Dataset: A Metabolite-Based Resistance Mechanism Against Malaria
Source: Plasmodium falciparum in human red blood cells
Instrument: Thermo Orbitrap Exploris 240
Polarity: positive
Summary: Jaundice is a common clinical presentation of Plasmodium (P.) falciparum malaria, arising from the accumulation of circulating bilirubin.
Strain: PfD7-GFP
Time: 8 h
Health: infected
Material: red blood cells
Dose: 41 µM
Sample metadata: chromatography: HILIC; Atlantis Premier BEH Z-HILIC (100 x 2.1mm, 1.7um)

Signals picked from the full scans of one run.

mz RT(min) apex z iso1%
624.170 1.34 4.1e4 - -
708.510 1.35 4.5e5 1 48
144.982 1.35 3.4e5 - -
88.075 1.35 2.2e5 - -
392.373 1.35 4.4e4 - -
113.107 1.37 1.5e5 - -
146.980 1.37 1.5e5 - -
625.177 1.37 4.6e4 1 44
310.222 1.38 1.4e5 - -
301.118 1.38 4.3e4 - -
442.337 1.38 3.9e4 - -
253.263 1.40 1.3e5 1 26
360.362 1.40 1.2e5 1 33
322.258 1.40 6.4e4 - -
378.357 1.40 6.2e4 1 28
256.300 1.40 5.9e4 - -
281.295 1.40 5.7e4 - -
422.383 1.40 5.3e4 - -
608.384 1.40 4.7e4 - -
453.397 1.40 3.9e4 - -
150.055 1.41 3.0e5 - -
388.254 1.41 2.1e5 1 25
432.280 1.41 1.9e5 - -
476.306 1.41 1.3e5 1 23
228.268 1.41 1.1e5 - -
352.232 1.41 8.7e4 - -
564.358 1.41 6.5e4 - -
392.264 1.41 4.4e4 - -
195.185 1.41 4.2e4 - -
212.091 1.43 4.4e5 - -
344.227 1.43 3.4e5 1 15
198.076 1.43 2.9e5 - -
283.175 1.43 2.8e5 1 18
328.232 1.43 2.4e5 - -
393.165 1.43 2.3e5 1 14
287.080 1.43 1.8e5 - -
361.139 1.43 1.7e5 - -
315.133 1.43 1.6e5 1 16
520.332 1.43 9.9e4 - -
214.253 1.43 9.5e4 - -
364.232 1.43 4.8e4 - -
230.248 1.43 4.6e4 - -
372.259 1.43 4.5e4 - -
348.238 1.43 4.0e4 - -
297.290 1.43 3.8e4 - -
167.154 1.44 5.0e5 1 12
261.130 1.44 3.8e5 - -
619.163 1.44 3.5e5 1 45
170.117 1.44 3.4e5 - -
277.104 1.44 3.4e5 - -
188.128 1.44 2.1e5 - -
333.144 1.44 1.8e5 1 28
386.326 1.44 1.2e5 - -
328.213 1.44 6.8e4 - -
614.482 1.44 6.2e4 - -
144.174 1.44 6.0e4 - -
321.131 1.44 5.8e4 - -
296.206 1.44 5.8e4 - -
181.170 1.44 5.7e4 - -
228.232 1.44 5.2e4 - -
690.109 1.46 1.2e5 - -
182.190 1.46 1.2e5 - -
664.160 1.46 7.9e4 - -
699.207 1.46 5.1e4 - -
300.181 1.46 4.5e4 - -
212.149 1.47 2.7e5 - -
233.078 1.47 2.6e5 - -
186.221 1.47 2.6e5 - -
284.187 1.47 2.4e5 - -
217.104 1.47 2.2e5 - -
438.378 1.47 1.6e5 - -
697.209 1.47 1.6e5 - -
526.431 1.47 1.3e5 - -
408.368 1.47 1.3e5 - -
186.981 1.47 1.1e5 - -
674.134 1.47 9.1e4 - -
223.943 1.47 9.0e4 - -
133.086 1.47 8.8e4 - -
177.112 1.47 7.8e4 - -
283.191 1.47 6.8e4 - -
325.248 1.47 5.3e4 - -
298.186 1.47 4.9e4 - -
89.059 1.49 9.8e4 - -
556.441 1.49 8.7e4 - -
735.270 1.49 8.7e4 - -
294.227 1.49 5.7e4 - -
90.055 1.50 2.2e5 - -
482.405 1.50 1.6e5 - -
779.133 1.50 9.9e4 - -
780.135 1.52 1.2e5 - -
540.446 1.52 7.2e4 - -
186.221 1.54 4.6e5 - -
661.233 1.54 3.7e5 1 61
803.296 1.54 2.9e5 1 61
652.148 1.54 2.7e5 - -
698.090 1.54 2.1e5 - -
154.295 1.54 1.4e5 - -
73.023 1.54 1.2e5 - -
226.180 1.54 6.7e4 - -
154.045 1.55 5.0e5 - -
76.039 1.55 4.5e5 - -
655.207 1.55 3.9e5 1 38
660.166 1.55 3.3e5 - -
228.196 1.55 3.3e5 - -
675.212 1.55 3.2e5 1 54
154.043 1.55 1.9e5 - -
720.234 1.55 1.8e5 - -
394.352 1.55 1.7e5 - -
424.363 1.55 1.5e5 - -
615.672 1.55 1.5e5 - -
633.179 1.55 1.3e5 - -
364.342 1.55 1.3e5 - -
512.415 1.55 1.2e5 - -
76.019 1.55 5.7e4 - -
617.205 1.57 5.0e5 - -
132.102 1.57 3.0e5 - -
674.217 1.57 2.8e5 - -
380.336 1.57 2.4e5 - -
173.549 1.57 2.3e5 - -
77.356 1.57 2.0e5 - -
698.143 1.57 1.5e5 - -
452.394 1.57 1.3e5 - -
602.155 1.57 1.3e5 - -
384.295 1.57 1.2e5 - -
77.354 1.57 1.1e5 - -
601.149 1.57 1.0e5 - -
634.184 1.57 9.5e4 - -
151.096 1.58 4.1e5 - -
120.048 1.58 3.8e5 - -
529.398 1.58 2.5e5 - -
139.123 1.58 2.0e5 - -
336.310 1.58 1.5e5 - -
173.547 1.58 9.6e4 - -
706.219 1.61 4.8e5 - -
660.213 1.61 2.5e5 - -
84.081 1.61 2.0e5 - -
570.456 1.63 1.1e5 - -
176.128 1.63 8.3e4 - -
194.117 1.64 1.6e5 - -
154.296 1.64 9.0e4 - -
80.049 1.64 7.3e4 - -
172.133 1.66 3.5e5 - -
616.237 1.66 1.5e5 - -
217.154 1.67 2.5e5 - -
302.207 1.67 1.4e5 - -
631.161 1.67 1.1e5 - -
223.988 1.67 7.8e4 - -
226.180 1.67 7.8e4 - -
155.106 1.67 6.1e4 - -
156.113 1.67 4.5e4 - -
620.167 1.67 4.2e4 - -
656.211 1.69 8.5e4 - -
452.321 1.69 6.2e4 - -
343.118 1.70 1.5e5 - -
617.136 1.70 1.2e5 - -
321.062 1.70 9.2e4 - -
496.420 1.70 8.9e4 - -
337.036 1.70 7.2e4 - -
804.298 1.70 5.2e4 - -
68.243 1.72 2.6e5 - -
90.091 1.72 9.8e4 - -
664.197 1.72 7.7e4 - -
338.341 1.72 5.7e4 - -
807.236 1.72 5.5e4 - -
356.279 1.72 4.5e4 - -
198.149 1.72 4.5e4 - -
371.315 1.72 3.9e4 - -
194.117 1.74 1.6e5 - -
616.114 1.74 1.1e5 - -
616.256 1.74 8.0e4 - -
616.086 1.74 7.6e4 - -
402.233 1.74 7.4e4 - -
556.442 1.74 7.3e4 - -
202.107 1.74 6.4e4 - -
483.408 1.74 4.6e4 - -
661.197 1.74 4.3e4 - -
469.392 1.74 4.2e4 - -
453.398 1.74 4.0e4 - -
188.978 1.74 3.8e4 - -
102.128 1.75 3.1e5 - -
326.378 1.75 6.0e4 - -
341.243 1.75 5.4e4 - -
280.263 1.75 5.2e4 - -
115.086 1.75 4.4e4 - -
228.232 1.75 4.3e4 - -
787.301 1.75 4.2e4 - -
616.202 1.77 3.9e5 - -
664.160 1.77 6.9e4 - -
219.112 1.77 6.4e4 - -
439.382 1.77 6.1e4 - -
698.090 1.77 5.9e4 - -
212.149 1.77 4.8e4 - -
714.152 1.77 4.0e4 - -
288.253 1.78 6.6e4 - -
88.112 1.78 6.3e4 - -
600.466 1.78 5.6e4 - -
203.139 1.80 1.2e5 - -
805.276 1.80 5.6e4 - -
174.131 1.80 4.9e4 - -
682.168 1.81 1.3e5 1 46
229.199 1.81 5.8e4 - -
722.118 1.81 4.1e4 - -
168.070 1.83 1.0e5 - -
466.316 1.83 9.4e4 - -
228.268 1.83 8.2e4 - -
69.045 1.83 5.2e4 - -
601.151 1.83 4.9e4 - -
589.147 1.83 4.7e4 - -
325.248 1.83 4.3e4 - -
661.195 1.83 4.1e4 - -
377.228 1.83 4.0e4 - -
83.060 1.84 2.8e5 - -
212.072 1.84 2.5e5 - -
211.076 1.84 6.3e4 - -
87.026 1.84 6.2e4 - -
634.185 1.84 5.7e4 - -
172.152 1.84 5.5e4 - -
615.167 1.84 4.8e4 - -
166.086 1.84 4.1e4 - -
195.122 1.86 4.6e5 - -
118.122 1.86 1.1e5 - -
616.114 1.86 7.9e4 - -
143.959 1.86 4.8e4 - -
142.097 1.86 4.6e4 - -
104.107 1.86 4.4e4 - -
483.342 1.86 4.0e4 - -
781.239 1.87 1.6e5 1 55
293.149 1.87 1.2e5 - -
616.246 1.87 9.0e4 - -
169.062 1.87 8.0e4 - -
363.310 1.87 4.7e4 - -
200.091 1.87 4.5e4 - -
256.263 1.87 4.0e4 - -
168.061 1.89 1.1e5 - -
358.207 1.89 9.7e4 - -
190.047 1.89 9.7e4 - -
385.244 1.89 4.7e4 - -
146.154 1.89 4.2e4 - -
649.150 1.89 3.9e4 - -
184.097 1.90 8.1e4 - -
212.164 1.90 4.6e4 - -
616.085 1.90 4.4e4 - -
198.160 1.90 4.0e4 - -
697.192 1.92 5.0e4 - -
527.434 1.92 4.6e4 - -
89.071 1.92 4.2e4 - -
409.371 1.92 4.1e4 - -
154.296 1.93 6.6e4 - -
70.065 1.93 5.0e4 - -
706.144 1.93 4.9e4 - -
663.180 1.93 4.1e4 - -
184.985 1.95 4.2e5 - -
791.242 1.95 2.6e5 1 61
795.249 1.95 2.0e5 1 45
664.159 1.95 5.2e4 - -
425.366 1.95 4.7e4 - -
228.232 1.95 4.5e4 - -
513.419 1.95 3.9e4 - -
159.047 1.97 1.5e5 - -
326.253 1.97 4.9e4 - -
571.462 1.97 3.8e4 - -
162.057 1.98 1.3e5 - -
230.095 1.98 5.8e4 - -
212.149 1.98 4.8e4 - -
708.224 1.98 4.6e4 - -
195.122 2.00 4.1e5 - -
256.300 2.00 5.2e4 - -
179.077 2.00 5.2e4 - -
76.039 2.01 3.7e5 - -
111.091 2.01 2.5e5 1 12
258.170 2.01 1.3e5 - -
319.284 2.01 4.7e4 - -
759.220 2.01 4.5e4 - -
608.384 2.01 3.8e4 - -
185.983 2.03 2.8e5 - -
314.180 2.03 2.2e5 - -
266.138 2.03 1.5e5 - -
251.077 2.03 7.9e4 - -
297.154 2.03 6.3e4 - -
114.091 2.03 5.5e4 - -
617.231 2.03 5.1e4 - -
368.264 2.03 4.0e4 - -
360.238 2.03 3.9e4 - -
319.136 2.03 3.8e4 - -
616.202 2.04 3.3e5 - -
171.149 2.04 3.2e5 - -
160.108 2.04 9.0e4 - -
203.139 2.04 8.6e4 - -
722.119 2.04 4.5e4 - -
124.039 2.04 3.9e4 - -
195.122 2.06 4.5e5 - -
397.154 2.06 9.2e4 - -
692.106 2.06 4.8e4 - -
661.197 2.06 4.2e4 - -
616.209 2.07 3.9e5 - -
61.048 2.07 1.9e5 - -
616.219 2.07 1.5e5 - -
756.184 2.07 6.4e4 - -
564.357 2.07 4.7e4 - -
111.020 2.07 4.2e4 - -
707.221 2.09 1.6e5 - -
353.047 2.09 1.3e5 1 19
662.238 2.09 5.1e4 - -
709.246 2.09 5.0e4 - -
651.145 2.12 4.6e5 - -
194.117 2.12 1.9e5 - -
253.264 2.12 9.7e4 - -
267.145 2.12 8.8e4 - -
371.315 2.12 4.3e4 - -
302.196 2.13 3.8e5 1 14
97.076 2.13 2.5e5 - -
244.154 2.13 1.7e5 1 13
692.184 2.13 6.3e4 - -
420.331 2.15 8.1e4 - -
184.985 2.17 3.6e5 1 10
130.086 2.17 2.9e5 1 9
309.227 2.17 1.0e5 - -
135.103 2.17 8.4e4 - -
274.140 2.17 5.0e4 - -
195.122 2.18 4.4e5 - -
171.149 2.18 3.0e5 - -
68.575 2.18 7.5e4 - -
154.296 2.18 4.4e4 - -
171.084 2.20 4.0e5 - -
468.389 2.21 1.3e5 - -
85.076 2.21 4.3e4 - -
714.151 2.21 4.1e4 - -
184.985 2.23 4.2e5 1 9
283.175 2.24 9.0e4 - -
861.266 2.24 8.8e4 1 61
270.154 2.24 8.7e4 - -
691.112 2.24 5.1e4 - -
697.210 2.24 4.5e4 - -
260.106 2.24 3.9e4 - -
785.250 2.26 1.7e5 1 37
118.122 2.26 1.2e5 - -
674.134 2.26 1.2e5 - -
246.097 2.26 9.9e4 - -
331.161 2.26 7.0e4 - -
120.065 2.26 6.4e4 - -
676.131 2.26 4.7e4 - -
251.102 2.26 4.5e4 - -
654.145 2.27 6.2e4 - -
291.084 2.27 3.9e4 - -
61.041 2.27 3.8e4 - -
616.207 2.29 2.8e5 - -
196.077 2.29 5.8e4 - -
442.337 2.29 5.1e4 - -
170.085 2.29 4.4e4 - -
375.321 2.31 7.2e4 - -
675.138 2.31 6.5e4 - -
298.186 2.31 6.1e4 - -
189.123 2.31 4.4e4 - -
152.070 2.32 2.7e5 - -
347.123 2.32 2.1e5 1 17
253.128 2.32 7.8e4 - -
751.231 2.34 9.6e4 1 53
275.110 2.34 6.7e4 - -
348.107 2.34 6.0e4 - -
172.085 2.34 4.1e4 - -
377.145 2.37 2.2e5 1 20
653.140 2.38 1.8e5 - -
690.109 2.40 1.3e5 - -
388.317 2.40 4.9e4 - -
76.039 2.41 3.3e5 - -
192.159 2.41 4.7e4 - -
707.491 2.41 4.7e4 - -
190.089 2.43 1.4e5 - -
708.511 2.43 5.7e4 1 46
182.985 2.44 8.5e4 - -
281.295 2.44 4.4e4 - -
175.001 2.48 1.9e5 - -
200.085 2.48 1.7e5 - -
188.066 2.48 4.9e4 - -
195.122 2.51 4.3e5 - -
616.219 2.51 1.3e5 - -
268.104 2.51 9.1e4 - -
208.133 2.54 5.6e4 - -
162.129 2.54 5.4e4 - -
364.980 2.54 4.9e4 - -
81.017 2.55 2.5e5 - -
99.091 2.55 5.5e4 - -
774.196 2.55 4.6e4 - -
311.040 2.57 7.8e4 - -
466.302 2.57 5.2e4 - -
184.144 2.57 4.0e4 - -
750.219 2.58 2.4e5 1 51
83.580 2.60 9.7e4 - -
160.025 2.60 5.0e4 - -
175.998 2.60 4.2e4 - -
122.096 2.61 1.1e5 - -
619.162 2.61 7.3e4 - -
238.971 2.61 7.0e4 - -
258.953 2.61 6.5e4 - -
306.306 2.61 5.4e4 - -
296.063 2.61 4.5e4 - -
377.326 2.61 4.0e4 - -
410.239 2.61 3.9e4 - -
616.209 2.63 2.6e5 - -
465.042 2.63 6.8e4 1 48
